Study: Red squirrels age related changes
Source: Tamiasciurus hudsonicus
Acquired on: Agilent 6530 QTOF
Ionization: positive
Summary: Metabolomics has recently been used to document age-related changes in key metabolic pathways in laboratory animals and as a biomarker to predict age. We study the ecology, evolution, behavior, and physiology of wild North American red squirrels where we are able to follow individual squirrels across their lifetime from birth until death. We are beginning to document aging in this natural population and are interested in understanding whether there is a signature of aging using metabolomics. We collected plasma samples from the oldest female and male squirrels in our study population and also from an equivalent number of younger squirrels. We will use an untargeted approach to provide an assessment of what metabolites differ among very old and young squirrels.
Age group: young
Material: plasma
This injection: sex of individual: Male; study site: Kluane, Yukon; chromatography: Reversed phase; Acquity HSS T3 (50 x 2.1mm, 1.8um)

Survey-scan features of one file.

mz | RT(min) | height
170.985 | 26.20 | 2.1e3
601.520 | 26.21 | 1.3e4
664.588 | 26.21 | 1.1e4
665.583 | 26.21 | 6.1e3
619.529 | 26.21 | 4.7e3
650.574 | 26.21 | 4.5e3
657.487 | 26.21 | 3.3e3
714.456 | 26.21 | 2.8e3
748.623 | 26.22 | 1.3e4
569.369 | 26.23 | 1.1e4
770.605 | 26.23 | 1.0e4
691.530 | 26.23 | 5.0e3
773.628 | 26.23 | 4.0e3
768.584 | 26.24 | 2.6e3
920.735 | 26.24 | 2.6e3
784.592 | 26.24 | 2.2e3
795.611 | 26.25 | 3.2e3
823.646 | 26.25 | 2.5e3
800.670 | 26.25 | 6.2e3
752.558 | 26.26 | 6.7e3
653.481 | 26.27 | 6.8e3
835.657 | 26.27 | 3.1e3
419.309 | 26.27 | 2.1e3
182.971 | 26.28 | 6.9e3
840.650 | 26.28 | 6.7e3
862.630 | 26.28 | 6.4e3
420.793 | 26.28 | 3.7e3
882.572 | 26.28 | 2.5e3
185.108 | 26.28 | 2.4e3
834.629 | 26.29 | 2.8e3
832.658 | 26.30 | 8.9e3
384.765 | 26.30 | 3.2e3
144.065 | 26.30 | 2.4e3
185.112 | 26.31 | 3.0e3
159.000 | 26.31 | 2.5e3
744.593 | 26.32 | 2.6e3
881.754 | 26.33 | 2.4e3
665.524 | 26.34 | 3.1e3
900.716 | 26.34 | 2.1e3
685.556 | 26.35 | 3.4e3
272.947 | 26.35 | 2.9e3
167.068 | 26.35 | 2.8e3
920.742 | 26.35 | 2.7e3
637.487 | 26.36 | 1.1e4
837.684 | 26.36 | 5.8e3
74.097 | 26.36 | 3.8e3
393.298 | 26.36 | 2.5e3
819.682 | 26.36 | 2.1e3
629.520 | 26.37 | 2.4e3
690.576 | 26.37 | 2.1e3
927.742 | 26.38 | 3.8e3
923.014 | 26.38 | 2.4e3
304.944 | 26.38 | 2.4e3
901.723 | 26.38 | 2.3e3
701.559 | 26.38 | 2.3e3
897.703 | 26.39 | 5.0e3
147.954 | 26.39 | 3.7e3
318.950 | 26.39 | 2.1e3
838.690 | 26.40 | 3.6e3
689.572 | 26.40 | 3.5e3
185.988 | 26.40 | 3.4e3
214.988 | 26.40 | 3.3e3
808.588 | 26.43 | 5.2e3
144.969 | 26.45 | 2.6e3
885.563 | 26.45 | 2.3e3
854.580 | 26.45 | 2.2e3
406.796 | 26.46 | 6.0e3
824.646 | 26.46 | 4.7e3
422.298 | 26.47 | 3.2e3
872.599 | 26.47 | 3.0e3
864.615 | 26.47 | 3.0e3
834.609 | 26.47 | 2.3e3
878.615 | 26.47 | 2.3e3
803.127 | 26.47 | 2.2e3
605.315 | 26.48 | 6.7e3
807.136 | 26.48 | 2.8e3
928.579 | 26.48 | 2.6e3
415.785 | 26.48 | 2.2e3
882.590 | 26.49 | 9.6e3
846.635 | 26.49 | 5.0e3
806.624 | 26.49 | 3.6e3
442.810 | 26.49 | 3.4e3
877.631 | 26.49 | 3.2e3
407.300 | 26.49 | 2.6e3
443.811 | 26.49 | 2.1e3
754.572 | 26.50 | 1.2e4
385.773 | 26.50 | 4.5e3
868.600 | 26.50 | 4.4e3
790.666 | 26.50 | 4.0e3
825.644 | 26.50 | 3.6e3
871.613 | 26.50 | 2.7e3
805.596 | 26.50 | 2.3e3
591.497 | 26.51 | 3.8e3
782.597 | 26.52 | 5.6e3
867.607 | 26.52 | 5.3e3
861.596 | 26.52 | 2.2e3
909.565 | 26.54 | 4.7e3
899.705 | 26.55 | 2.2e3
832.636 | 26.56 | 3.0e3
629.519 | 26.56 | 2.2e3
885.555 | 26.56 | 2.1e3
641.513 | 26.57 | 3.2e3
863.631 | 26.57 | 2.9e3
897.688 | 26.58 | 3.3e3
185.108 | 26.58 | 2.4e3
414.794 | 26.59 | 3.2e3
780.576 | 26.59 | 3.2e3
144.973 | 26.59 | 2.4e3
642.560 | 26.59 | 2.2e3
877.695 | 26.59 | 2.1e3
619.295 | 26.60 | 3.1e3
894.630 | 26.60 | 3.2e3
870.590 | 26.60 | 3.1e3
434.306 | 26.61 | 2.6e3
887.599 | 26.61 | 2.5e3
908.606 | 26.62 | 7.4e3
435.306 | 26.62 | 6.0e3
895.631 | 26.62 | 2.9e3
852.658 | 26.62 | 2.8e3
874.624 | 26.62 | 2.6e3
909.596 | 26.63 | 6.8e3
893.633 | 26.63 | 4.9e3
427.320 | 26.63 | 3.6e3
935.590 | 26.63 | 2.6e3
833.639 | 26.63 | 2.2e3
691.529 | 26.64 | 9.4e3
436.304 | 26.64 | 2.9e3
903.654 | 26.64 | 2.6e3
897.672 | 26.65 | 3.7e3
475.319 | 26.65 | 2.2e3
668.535 | 26.66 | 5.7e3
605.476 | 26.67 | 3.6e3
885.550 | 26.67 | 2.3e3
852.679 | 26.68 | 3.7e3
853.701 | 26.68 | 2.6e3
888.635 | 26.69 | 3.4e3
756.590 | 26.69 | 2.9e3
185.111 | 26.70 | 2.8e3
850.643 | 26.71 | 3.2e3
866.665 | 26.71 | 2.8e3
828.650 | 26.72 | 4.3e3
909.550 | 26.73 | 3.8e3
669.580 | 26.74 | 2.7e3
878.728 | 26.74 | 2.1e3
820.664 | 26.75 | 5.5e3
810.604 | 26.75 | 2.9e3
290.930 | 26.75 | 2.6e3
144.969 | 26.75 | 2.3e3
788.634 | 26.75 | 2.6e3
170.985 | 26.75 | 2.2e3
641.613 | 26.76 | 3.6e3
899.738 | 26.77 | 2.9e3
317.243 | 26.77 | 2.6e3
144.976 | 26.77 | 2.1e3
749.551 | 26.78 | 6.2e3
577.520 | 26.78 | 5.9e3
927.743 | 26.78 | 4.4e3
612.557 | 26.78 | 4.1e3
822.671 | 26.78 | 2.2e3
795.646 | 26.80 | 2.4e3
774.622 | 26.80 | 2.1e3
843.673 | 26.81 | 2.7e3
427.803 | 26.82 | 4.6e3
838.640 | 26.83 | 1.2e4
846.646 | 26.83 | 2.2e3
970.785 | 26.84 | 2.5e3
630.581 | 26.85 | 8.3e3
824.657 | 26.85 | 3.3e3
928.749 | 26.85 | 3.2e3
608.599 | 26.85 | 2.4e3
898.764 | 26.88 | 4.3e3
782.598 | 26.88 | 3.9e3
428.303 | 26.88 | 2.9e3
896.587 | 26.88 | 2.1e3
426.822 | 26.90 | 2.7e3
688.620 | 26.91 | 6.6e3
823.659 | 26.92 | 2.7e3
666.640 | 26.92 | 2.2e3
822.641 | 26.93 | 3.5e3
800.657 | 26.95 | 5.7e3
919.736 | 26.95 | 4.7e3
758.601 | 26.95 | 4.6e3
272.949 | 26.95 | 3.0e3
780.582 | 26.95 | 2.3e3
318.953 | 26.95 | 2.1e3
167.067 | 26.96 | 3.1e3
139.983 | 26.96 | 2.9e3
840.685 | 26.97 | 2.3e3
631.497 | 26.97 | 2.3e3
851.689 | 26.97 | 2.1e3
920.741 | 26.99 | 3.0e3
305.019 | 27.00 | 3.2e3
155.128 | 27.00 | 2.4e3
881.753 | 27.01 | 2.4e3
901.728 | 27.01 | 4.6e3
853.723 | 27.01 | 2.3e3
187.984 | 27.02 | 2.2e3
899.771 | 27.03 | 3.8e3
290.930 | 27.03 | 3.0e3
850.680 | 27.04 | 2.5e3
877.719 | 27.05 | 1.1e4
789.679 | 27.05 | 3.7e3
201.009 | 27.05 | 2.3e3
601.340 | 27.06 | 5.2e3
185.110 | 27.06 | 2.9e3
763.180 | 27.07 | 2.4e3
339.289 | 27.08 | 3.1e3
638.573 | 27.09 | 1.2e4
330.251 | 27.09 | 5.2e3
870.753 | 27.09 | 5.1e3
758.222 | 27.09 | 2.6e3
139.981 | 27.09 | 2.5e3
659.506 | 27.10 | 3.4e3
603.536 | 27.11 | 1.3e4
666.605 | 27.11 | 1.1e4
652.588 | 27.11 | 3.8e3
185.113 | 27.11 | 2.7e3
627.539 | 27.11 | 2.3e3
662.571 | 27.12 | 2.5e3
693.545 | 27.13 | 5.9e3
147.953 | 27.16 | 2.9e3
896.605 | 27.17 | 2.5e3
884.768 | 27.17 | 2.3e3
420.319 | 27.18 | 1.1e4
881.625 | 27.18 | 2.6e3
129.030 | 27.18 | 2.3e3
891.681 | 27.19 | 2.8e3
815.698 | 27.19 | 2.2e3
144.971 | 27.21 | 2.4e3
128.983 | 27.22 | 2.1e3
898.783 | 27.24 | 5.2e3
878.722 | 27.25 | 2.9e3
786.615 | 27.26 | 2.5e3
711.571 | 27.27 | 3.5e3
185.114 | 27.28 | 2.6e3
763.622 | 27.29 | 5.1e3
888.648 | 27.31 | 4.5e3
827.705 | 27.31 | 3.9e3
866.664 | 27.33 | 8.3e3
873.699 | 27.33 | 3.7e3
167.068 | 27.33 | 3.3e3
158.012 | 27.33 | 2.7e3
866.669 | 27.34 | 7.8e3
272.947 | 27.34 | 3.0e3
185.108 | 27.34 | 2.6e3
304.947 | 27.36 | 2.3e3
786.608 | 27.38 | 2.5e3
318.952 | 27.40 | 2.2e3
147.954 | 27.41 | 2.7e3
187.985 | 27.41 | 2.1e3
864.647 | 27.44 | 8.0e3
441.309 | 27.45 | 2.5e3
304.946 | 27.45 | 2.2e3
834.680 | 27.46 | 1.1e4
899.771 | 27.46 | 3.0e3
676.621 | 27.47 | 7.9e3
272.950 | 27.47 | 2.9e3
440.809 | 27.48 | 4.1e3
654.638 | 27.49 | 2.5e3
305.018 | 27.51 | 3.2e3
631.531 | 27.52 | 3.8e3
667.669 | 27.58 | 2.9e3
622.614 | 27.60 | 1.4e4
604.603 | 27.60 | 7.7e3
868.688 | 27.62 | 2.4e3
147.954 | 27.67 | 2.9e3
369.352 | 27.68 | 7.9e3
672.572 | 27.68 | 2.3e3
911.564 | 27.72 | 2.6e3
719.560 | 27.73 | 2.3e3
899.757 | 27.74 | 2.7e3
891.686 | 27.75 | 2.2e3
290.929 | 27.76 | 2.6e3
787.615 | 27.76 | 2.2e3
602.371 | 27.76 | 2.4e3
185.110 | 27.78 | 2.8e3
630.611 | 27.79 | 2.8e3
610.351 | 27.80 | 3.3e3
648.629 | 27.81 | 5.0e3
376.317 | 27.82 | 2.9e3
376.311 | 27.83 | 2.4e3
370.355 | 27.85 | 2.9e3
144.973 | 27.87 | 2.3e3
878.726 | 27.90 | 2.5e3
139.982 | 27.93 | 2.4e3
907.775 | 27.95 | 2.7e3
428.332 | 27.95 | 2.2e3
427.327 | 27.96 | 1.2e4
911.604 | 27.96 | 2.6e3
910.619 | 27.97 | 3.2e3
824.683 | 27.97 | 2.2e3
907.761 | 27.98 | 2.7e3
897.699 | 27.99 | 2.2e3
290.929 | 28.01 | 2.7e3
128.980 | 28.01 | 2.4e3
187.985 | 28.01 | 2.2e3
305.019 | 28.02 | 3.1e3
619.528 | 28.04 | 5.8e3
895.730 | 28.05 | 3.0e3
823.680 | 28.07 | 3.2e3
185.108 | 28.07 | 2.7e3
144.970 | 28.11 | 2.4e3
688.570 | 28.14 | 3.5e3
950.731 | 28.16 | 3.9e3
920.737 | 28.20 | 2.2e3
128.983 | 28.20 | 2.1e3
139.980 | 28.21 | 2.6e3
949.729 | 28.22 | 5.4e3
646.610 | 28.23 | 4.3e3
900.724 | 28.23 | 3.2e3
272.949 | 28.23 | 2.4e3
695.561 | 28.24 | 2.1e3
139.983 | 28.30 | 2.5e3
899.744 | 28.31 | 4.7e3
147.954 | 28.33 | 2.6e3
908.774 | 28.34 | 2.5e3
128.980 | 28.34 | 2.4e3
690.637 | 28.36 | 7.7e3
668.654 | 28.36 | 2.9e3
290.930 | 28.36 | 2.3e3
185.110 | 28.39 | 2.8e3
128.985 | 28.43 | 2.2e3
900.736 | 28.46 | 3.2e3
167.068 | 28.46 | 3.4e3
672.611 | 28.46 | 2.3e3
618.619 | 28.48 | 4.2e3
847.589 | 28.48 | 3.6e3
636.629 | 28.51 | 7.3e3
844.682 | 28.57 | 3.2e3
305.018 | 28.59 | 3.0e3
873.696 | 28.61 | 3.1e3
139.981 | 28.61 | 2.5e3
920.733 | 28.63 | 2.5e3
128.983 | 28.63 | 2.4e3
305.019 | 28.67 | 2.8e3
701.553 | 28.67 | 2.3e3
919.729 | 28.71 | 3.7e3
659.527 | 28.73 | 6.9e3
926.806 | 28.75 | 3.4e3
155.128 | 28.79 | 2.4e3
671.565 | 28.81 | 1.1e4
911.563 | 28.87 | 2.2e3
147.955 | 28.89 | 2.3e3
927.805 | 28.91 | 2.4e3
688.574 | 28.91 | 5.2e3
829.714 | 28.94 | 2.7e3
687.571 | 28.97 | 9.7e3
305.019 | 28.98 | 2.8e3
214.987 | 28.98 | 2.7e3
290.930 | 29.01 | 2.4e3
305.019 | 29.02 | 2.9e3
689.576 | 29.04 | 2.3e3
144.971 | 29.04 | 2.2e3
128.980 | 29.06 | 2.8e3
908.774 | 29.06 | 2.2e3
826.698 | 29.07 | 3.3e3
821.667 | 29.15 | 2.5e3
894.700 | 29.16 | 2.9e3
128.981 | 29.16 | 2.4e3
895.730 | 29.21 | 2.8e3
305.019 | 29.22 | 2.5e3
290.929 | 29.23 | 2.5e3
139.982 | 29.25 | 2.3e3
660.626 | 29.26 | 2.2e3
147.957 | 29.31 | 2.2e3
182.973 | 29.32 | 5.5e3
128.984 | 29.33 | 2.6e3
870.706 | 29.34 | 5.6e3
147.953 | 29.36 | 2.5e3
871.711 | 29.37 | 3.5e3
892.682 | 29.37 | 2.7e3
155.129 | 29.37 | 2.3e3
272.949 | 29.37 | 2.4e3
187.984 | 29.37 | 2.2e3
305.019 | 29.38 | 3.3e3
935.742 | 29.39 | 2.1e3
629.549 | 29.40 | 4.1e3
935.732 | 29.41 | 2.4e3
290.932 | 29.44 | 2.2e3
685.542 | 29.47 | 3.1e3
870.722 | 29.48 | 2.6e3
152.947 | 29.48 | 2.2e3
128.983 | 29.53 | 2.4e3
185.990 | 29.56 | 2.3e3
688.588 | 29.57 | 2.3e3
185.110 | 29.58 | 2.7e3
650.645 | 29.60 | 1.3e4
632.635 | 29.60 | 6.8e3
926.760 | 29.60 | 2.6e3
695.698 | 29.62 | 2.5e3
290.929 | 29.63 | 2.5e3
305.019 | 29.68 | 3.0e3
128.980 | 29.77 | 2.2e3
864.712 | 29.79 | 2.3e3
147.954 | 29.81 | 2.4e3
763.608 | 29.92 | 3.3e3
922.764 | 29.92 | 2.3e3
